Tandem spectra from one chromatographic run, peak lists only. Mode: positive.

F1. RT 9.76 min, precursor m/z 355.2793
241.1084 11
316.0303 7
353.2718 13
355.2772 100

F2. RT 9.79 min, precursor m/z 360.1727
105.0349 24
149.0673 8
163.0738 100
163.1375 14
164.0778 12
190.0620 12

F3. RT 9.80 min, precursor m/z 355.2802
209.0576 4
240.0679 8
269.0595 5
269.1583 8
283.2462 13
297.2571 14
353.0868 8
353.1625 3
355.2775 100

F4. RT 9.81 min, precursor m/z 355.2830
189.1117 5
241.9889 8
279.2287 7
317.0688 10
353.0868 7
353.2081 9
353.3235 5
355.2820 100

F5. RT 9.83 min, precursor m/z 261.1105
184.9050 4
217.0775 10
221.0896 13
243.1599 9
261.1133 100

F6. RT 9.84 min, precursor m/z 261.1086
244.1140 7
261.1119 100

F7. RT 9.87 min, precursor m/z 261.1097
246.9070 6
249.8548 8
261.1058 100

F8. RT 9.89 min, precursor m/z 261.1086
201.9872 5
230.1324 10
243.1087 8
261.1083 100

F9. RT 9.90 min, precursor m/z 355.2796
269.0976 7
337.2313 4
338.2514 9
352.9002 2
353.0779 6
353.2086 7
353.2749 6
353.6599 3
355.2793 100

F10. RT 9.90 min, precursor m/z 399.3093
109.9303 9
233.0809 20
278.2449 10
337.1036 18
338.0530 7
339.0915 14
340.3092 5
396.8365 5
397.2152 11
397.3878 10
399.3095 100

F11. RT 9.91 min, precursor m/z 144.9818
86.8962 10
103.9612 8
115.9298 5
117.9800 10
121.9666 100
122.1245 5
144.9799 90

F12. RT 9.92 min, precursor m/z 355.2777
80.9498 9
211.0130 5
218.9109 6
227.0212 15
231.1092 5
264.0169 9
310.8512 8
319.0504 8
321.2527 9
339.1564 4
353.2451 8
355.2758 100

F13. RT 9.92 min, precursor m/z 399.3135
206.8968 68
326.1585 73
329.9899 32
337.1066 100
338.0837 53
338.1062 82
342.2103 94
342.7758 76
343.2298 62

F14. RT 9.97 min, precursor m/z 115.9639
74.9397 92
84.9371 90
98.9549 45
104.9345 67
110.9599 100
113.8739 73
114.0619 47

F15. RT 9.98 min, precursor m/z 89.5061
78.0021 6
86.9849 11
87.0061 100
87.0502 2

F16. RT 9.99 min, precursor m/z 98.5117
86.9811 37
87.0032 100
87.0752 10
89.0003 48
90.9477 30
95.9954 40
97.0040 38

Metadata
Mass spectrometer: maXis
Run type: blank
Method: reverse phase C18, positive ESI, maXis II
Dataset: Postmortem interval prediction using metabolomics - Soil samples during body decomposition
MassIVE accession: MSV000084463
